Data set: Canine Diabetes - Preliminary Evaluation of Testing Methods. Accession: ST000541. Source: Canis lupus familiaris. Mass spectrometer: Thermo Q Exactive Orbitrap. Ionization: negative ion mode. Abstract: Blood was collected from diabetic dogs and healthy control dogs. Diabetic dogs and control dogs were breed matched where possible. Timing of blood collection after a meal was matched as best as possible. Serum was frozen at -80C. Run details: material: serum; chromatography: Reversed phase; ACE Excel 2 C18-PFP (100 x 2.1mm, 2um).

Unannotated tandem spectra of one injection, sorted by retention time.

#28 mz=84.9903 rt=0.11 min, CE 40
- 57.9928 1000

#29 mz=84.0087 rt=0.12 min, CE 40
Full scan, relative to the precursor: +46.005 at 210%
- 61.8925 1000

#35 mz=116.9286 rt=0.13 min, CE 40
- 60.9926 1000
- 62.9481 47
- 73.0290 76
- 116.9286 319

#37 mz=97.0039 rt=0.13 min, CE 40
- 78.9585 1000

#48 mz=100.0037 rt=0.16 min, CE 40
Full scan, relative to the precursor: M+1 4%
- 72.9925 1000
- 100.0037 83

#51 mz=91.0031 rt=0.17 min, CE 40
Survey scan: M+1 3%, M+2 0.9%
- 60.9924 477
- 61.9959 328
- 62.9967 792
- 65.0140 1000
- 72.9926 270

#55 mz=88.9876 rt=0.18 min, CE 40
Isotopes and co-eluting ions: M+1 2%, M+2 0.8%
- 60.9924 1000
- 88.9876 632

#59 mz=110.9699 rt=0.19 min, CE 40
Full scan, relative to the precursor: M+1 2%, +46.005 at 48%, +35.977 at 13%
- 51.0075 724
- 65.9980 826
- 93.0526 763
- 110.9700 1000

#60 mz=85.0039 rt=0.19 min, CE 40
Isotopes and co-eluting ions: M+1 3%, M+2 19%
- 57.9928 60
- 85.0039 1000

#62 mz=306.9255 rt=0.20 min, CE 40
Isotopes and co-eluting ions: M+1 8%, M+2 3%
- 90.9711 290
- 144.9456 1000
- 216.9307 134

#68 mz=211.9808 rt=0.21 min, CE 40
- 50.0423 129
- 72.9928 1000
- 88.9879 217
- 92.0807 186

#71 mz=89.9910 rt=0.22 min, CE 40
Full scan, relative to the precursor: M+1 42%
- 60.9924 1000
- 61.9958 40
- 89.9911 50

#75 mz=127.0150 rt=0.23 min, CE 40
- 68.2307 955
- 83.6750 1000
- 92.9253 980
- 110.7623 969

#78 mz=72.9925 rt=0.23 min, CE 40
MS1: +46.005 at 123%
- 72.0086 22
- 72.9926 1000

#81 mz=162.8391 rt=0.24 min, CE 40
- 100.9877 37
- 108.9377 32
- 118.9924 177
- 126.0731 26
- 162.8391 1000

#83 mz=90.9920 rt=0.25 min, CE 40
- 59.0786 104
- 60.9926 586
- 61.9960 430
- 62.9968 1000
- 65.0140 983
- 72.9925 418
- 90.9922 745

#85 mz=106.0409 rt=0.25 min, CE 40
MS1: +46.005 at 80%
- 57.8912 695
- 75.8045 895
- 96.9088 740
- 106.0409 1000

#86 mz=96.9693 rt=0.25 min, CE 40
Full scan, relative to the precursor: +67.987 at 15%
- 78.9585 1000
- 96.9691 175

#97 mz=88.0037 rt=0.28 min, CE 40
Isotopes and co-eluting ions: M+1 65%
- 60.9926 1000

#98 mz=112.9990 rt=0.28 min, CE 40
- 68.9952 1000

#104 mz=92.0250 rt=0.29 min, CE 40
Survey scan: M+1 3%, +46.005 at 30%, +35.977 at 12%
- 65.0139 1000
- 92.0250 197

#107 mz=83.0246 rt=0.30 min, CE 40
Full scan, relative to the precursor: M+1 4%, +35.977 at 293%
- 68.0006 11
- 83.0247 1000

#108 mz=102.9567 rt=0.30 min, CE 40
- 59.0132 1000

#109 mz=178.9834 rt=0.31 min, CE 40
- 60.9925 309
- 88.9878 1000
- 90.9980 170
- 96.9885 91
- 122.9595 41
- 134.9683 146
- 134.9883 129

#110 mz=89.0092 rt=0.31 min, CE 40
- 60.9925 1000

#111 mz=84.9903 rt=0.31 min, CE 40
- 57.9927 1000

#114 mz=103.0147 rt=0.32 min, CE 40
- 59.0132 1000

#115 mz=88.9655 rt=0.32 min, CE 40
- 60.9925 1000

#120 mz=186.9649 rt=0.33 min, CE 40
- 60.9926 150
- 88.9878 1000
- 159.8936 48

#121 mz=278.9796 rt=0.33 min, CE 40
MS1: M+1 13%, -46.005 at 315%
- 56.4081 870
- 58.8732 884
- 72.1134 851
- 72.7112 827
- 85.2112 899
- 100.9886 971
- 125.7940 917
- 149.9201 957
- 191.8801 1000

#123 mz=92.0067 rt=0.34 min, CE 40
- 62.9966 69
- 65.0139 1000

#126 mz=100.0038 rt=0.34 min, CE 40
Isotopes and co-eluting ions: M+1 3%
- 72.9925 1000
- 100.0037 122

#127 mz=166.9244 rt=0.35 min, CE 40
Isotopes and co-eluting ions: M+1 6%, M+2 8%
- 68.7247 114
- 110.9346 308
- 126.8606 141
- 138.9298 1000
- 164.4639 134

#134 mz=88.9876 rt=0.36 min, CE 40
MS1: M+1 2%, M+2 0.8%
- 60.9924 1000
- 88.9876 599

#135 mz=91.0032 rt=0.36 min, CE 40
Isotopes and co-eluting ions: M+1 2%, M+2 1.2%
- 60.9924 921
- 61.9958 421
- 62.9967 1000
- 65.0137 396
- 72.9926 311

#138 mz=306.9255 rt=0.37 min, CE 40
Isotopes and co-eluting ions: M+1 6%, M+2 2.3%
- 90.9711 309
- 144.9456 1000
- 216.9307 167

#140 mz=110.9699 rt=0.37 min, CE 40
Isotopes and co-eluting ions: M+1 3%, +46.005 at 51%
- 50.6542 674
- 50.8793 717
- 66.9006 732
- 82.8477 872
- 83.6905 801
- 110.9701 1000

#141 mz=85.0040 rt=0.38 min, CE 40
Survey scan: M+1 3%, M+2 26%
- 57.9928 61
- 85.0039 1000

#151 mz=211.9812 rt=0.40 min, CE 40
- 51.0796 149
- 72.2801 173
- 72.9928 1000
- 76.1373 159
- 89.5423 162
- 117.7125 177
- 132.5402 161

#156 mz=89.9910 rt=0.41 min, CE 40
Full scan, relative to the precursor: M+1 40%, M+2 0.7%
- 60.9924 1000
- 61.9958 43
- 89.9911 53

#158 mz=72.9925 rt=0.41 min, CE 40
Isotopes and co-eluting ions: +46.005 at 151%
- 51.4707 14
- 59.6663 13
- 65.4843 14
- 66.6674 11
- 72.9926 1000

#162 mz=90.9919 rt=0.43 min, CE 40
- 60.9926 695
- 61.9959 611
- 62.9967 1000
- 65.0140 271
- 72.9925 262
- 90.9921 673

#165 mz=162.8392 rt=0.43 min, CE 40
- 54.9802 38
- 65.0841 40
- 72.9925 48
- 118.9928 200
- 162.8391 1000

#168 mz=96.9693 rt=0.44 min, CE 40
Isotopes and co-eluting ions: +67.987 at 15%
- 78.9585 1000
- 96.9694 170

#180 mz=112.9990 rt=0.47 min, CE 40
- 68.9952 1000

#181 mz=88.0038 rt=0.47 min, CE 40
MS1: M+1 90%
- 60.9924 1000
- 76.7787 45

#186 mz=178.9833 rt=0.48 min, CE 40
- 60.9925 229
- 88.9877 1000
- 90.9978 157
- 96.9885 69
- 122.9591 68
- 134.9681 198
- 134.9881 132
- 150.9540 76

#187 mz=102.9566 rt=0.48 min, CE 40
- 59.0132 1000

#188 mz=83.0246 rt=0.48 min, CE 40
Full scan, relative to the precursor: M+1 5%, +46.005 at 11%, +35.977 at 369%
- 65.0013 11
- 68.0013 15
- 83.0247 1000

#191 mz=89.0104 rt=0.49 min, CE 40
- 60.9924 1000

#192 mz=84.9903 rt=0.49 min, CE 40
- 57.9927 1000

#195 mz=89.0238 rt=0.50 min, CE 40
- 60.9924 1000

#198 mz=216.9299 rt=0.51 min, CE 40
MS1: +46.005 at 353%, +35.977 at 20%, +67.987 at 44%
- 60.9926 66
- 61.0170 80
- 88.9878 132
- 90.9711 576
- 132.0755 63
- 144.9456 1000

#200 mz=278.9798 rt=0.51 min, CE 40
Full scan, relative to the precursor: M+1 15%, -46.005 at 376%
- 76.2865 529
- 100.9878 1000
- 112.0910 554
- 138.8387 542
- 149.6752 508
- 194.4344 549

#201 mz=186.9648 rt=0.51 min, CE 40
- 60.9925 296
- 61.8985 41
- 78.9588 51
- 88.9876 1000
- 125.0359 47
- 132.9179 56
- 142.9276 80

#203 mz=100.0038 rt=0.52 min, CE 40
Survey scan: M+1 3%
- 72.9925 1000
- 100.0037 102

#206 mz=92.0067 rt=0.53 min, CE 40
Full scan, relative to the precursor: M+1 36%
- 62.9968 123
- 65.0138 1000

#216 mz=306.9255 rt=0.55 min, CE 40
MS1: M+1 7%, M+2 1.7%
- 90.9711 292
- 144.9456 1000
- 216.9305 142

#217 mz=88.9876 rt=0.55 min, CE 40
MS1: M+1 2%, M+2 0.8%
- 60.9925 1000
- 88.9876 645

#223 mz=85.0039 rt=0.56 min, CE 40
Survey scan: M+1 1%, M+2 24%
- 57.9928 75
- 85.0039 1000

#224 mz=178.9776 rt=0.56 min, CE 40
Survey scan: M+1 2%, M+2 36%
- 60.9923 295
- 88.9875 1000
- 90.9978 807
- 96.9884 74
- 122.9594 44
- 134.9684 161
- 134.9884 790
- 150.9539 71
- 178.9780 91

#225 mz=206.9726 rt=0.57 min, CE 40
- 73.0290 42
- 75.0028 465
- 88.9879 42
- 118.9931 1000
- 125.8728 94
- 127.8705 162
- 162.8396 62
- 162.9829 698
- 206.9733 44

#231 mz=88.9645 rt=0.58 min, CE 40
- 60.9924 1000

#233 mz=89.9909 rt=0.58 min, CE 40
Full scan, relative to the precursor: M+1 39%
- 60.9924 1000
- 61.9958 42
- 89.9911 55

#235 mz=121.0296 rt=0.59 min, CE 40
- 66.3262 78
- 121.0297 1000

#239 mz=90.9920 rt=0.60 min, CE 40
- 60.9924 864
- 61.9959 423
- 62.9967 759
- 72.9926 235
- 90.9922 1000

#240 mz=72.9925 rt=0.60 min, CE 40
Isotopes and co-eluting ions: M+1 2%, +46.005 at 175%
- 60.6440 16
- 72.9925 1000

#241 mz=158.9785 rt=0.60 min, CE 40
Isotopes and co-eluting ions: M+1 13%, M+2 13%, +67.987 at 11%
- 86.9938 77
- 102.9887 1000
- 130.9838 738

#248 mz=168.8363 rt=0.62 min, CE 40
- 69.0088 217
- 70.9417 223
- 71.9796 235
- 72.9926 1000
- 78.9342 227
- 80.9322 243
- 132.0407 227

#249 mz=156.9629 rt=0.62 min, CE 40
- 60.9924 249
- 84.9904 286
- 88.9876 1000

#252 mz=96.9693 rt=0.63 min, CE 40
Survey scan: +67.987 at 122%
- 78.9585 1000
- 96.9693 161

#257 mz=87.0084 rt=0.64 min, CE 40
- 51.6320 65
- 87.0083 1000

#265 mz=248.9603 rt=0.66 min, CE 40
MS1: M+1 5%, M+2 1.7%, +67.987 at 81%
- 112.9856 1000

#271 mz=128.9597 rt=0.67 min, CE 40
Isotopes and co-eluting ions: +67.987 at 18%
- 61.9875 1000
- 102.2598 572

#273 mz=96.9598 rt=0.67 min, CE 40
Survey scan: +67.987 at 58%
- 78.9588 15
- 79.9569 46
- 96.9599 1000

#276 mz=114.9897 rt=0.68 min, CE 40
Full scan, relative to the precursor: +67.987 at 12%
- 51.8938 746
- 92.0814 1000

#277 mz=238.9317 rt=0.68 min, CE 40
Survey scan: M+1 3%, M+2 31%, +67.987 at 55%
- 94.9248 78
- 102.9566 1000
- 112.9860 75

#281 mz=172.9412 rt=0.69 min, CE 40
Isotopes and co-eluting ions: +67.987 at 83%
- 72.0085 237
- 74.0241 564
- 104.0351 838
- 104.9539 1000
- 105.0386 45
- 128.8783 53

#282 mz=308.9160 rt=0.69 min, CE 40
- 64.0352 58
- 80.1058 50
- 92.9280 452
- 96.9220 253
- 102.9566 66
- 104.0352 72
- 104.9537 1000
- 112.9852 89

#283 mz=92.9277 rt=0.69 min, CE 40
- 92.9278 1000

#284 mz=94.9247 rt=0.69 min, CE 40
- 94.9248 1000

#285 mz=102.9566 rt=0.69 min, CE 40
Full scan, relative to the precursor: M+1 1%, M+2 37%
- 53.9337 55
- 59.0130 65
- 74.9614 1000
- 102.9566 357

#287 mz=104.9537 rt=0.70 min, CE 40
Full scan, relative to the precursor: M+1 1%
- 72.0086 127
- 74.0241 647
- 76.9585 1000
- 92.0870 66
- 104.9539 304

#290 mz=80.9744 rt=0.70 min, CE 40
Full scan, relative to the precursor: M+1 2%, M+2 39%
- 65.8981 1000

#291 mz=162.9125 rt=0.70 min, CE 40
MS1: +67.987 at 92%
- 94.9248 1000
- 104.0352 61

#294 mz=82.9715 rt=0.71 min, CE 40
- 55.0181 212
- 66.9585 1000

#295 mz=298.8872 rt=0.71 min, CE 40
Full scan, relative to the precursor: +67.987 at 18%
- 72.0086 335
- 74.0242 748
- 92.9278 262
- 94.9248 299
- 96.9219 69
- 104.9541 42
- 118.0509 1000
- 119.0544 68
- 124.0077 266

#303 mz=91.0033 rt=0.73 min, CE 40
- 65.0141 105
- 72.9928 1000
- 79.0820 78

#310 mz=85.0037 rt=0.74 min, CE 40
- 57.0338 29
- 57.9927 38
- 68.9558 164
- 85.0038 1000

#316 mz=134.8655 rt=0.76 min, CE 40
- 59.0131 107
- 71.0133 41
- 72.9926 118
- 75.0082 1000
- 89.0241 56
- 117.0196 40

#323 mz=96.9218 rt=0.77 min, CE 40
- 60.9924 74
- 78.9585 782
- 79.9569 336
- 81.9528 46
- 96.9219 1000

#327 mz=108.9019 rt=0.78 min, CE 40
- 52.3984 208
- 72.9923 335
- 79.2789 204
- 84.2810 210
- 94.5800 202
- 99.7244 231
- 108.9018 1000

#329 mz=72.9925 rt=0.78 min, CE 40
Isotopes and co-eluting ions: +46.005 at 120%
- 54.3486 11
- 71.2499 10
- 72.9925 1000

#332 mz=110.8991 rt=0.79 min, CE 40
- 67.0295 1000
- 80.9650 96
- 83.0136 53
- 110.8987 60

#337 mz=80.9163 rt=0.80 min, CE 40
- 65.9576 8
- 80.9164 1000

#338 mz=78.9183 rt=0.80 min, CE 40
- 63.9619 242
- 78.9185 1000

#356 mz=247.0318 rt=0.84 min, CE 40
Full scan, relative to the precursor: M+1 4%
- 60.9924 340
- 78.9857 74
- 82.9538 216
- 88.9875 1000
- 116.9831 97
- 135.0300 44
- 157.0122 69

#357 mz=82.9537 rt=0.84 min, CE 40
- 66.9586 38
- 82.9537 1000

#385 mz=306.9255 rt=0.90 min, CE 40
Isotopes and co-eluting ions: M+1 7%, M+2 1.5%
- 90.9710 294
- 144.9456 1000
- 216.9307 189

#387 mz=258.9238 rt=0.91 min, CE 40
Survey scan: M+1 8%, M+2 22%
- 74.9617 950
- 78.9183 198
- 88.9882 1000
- 96.9600 190
- 100.0037 916
- 110.9698 236
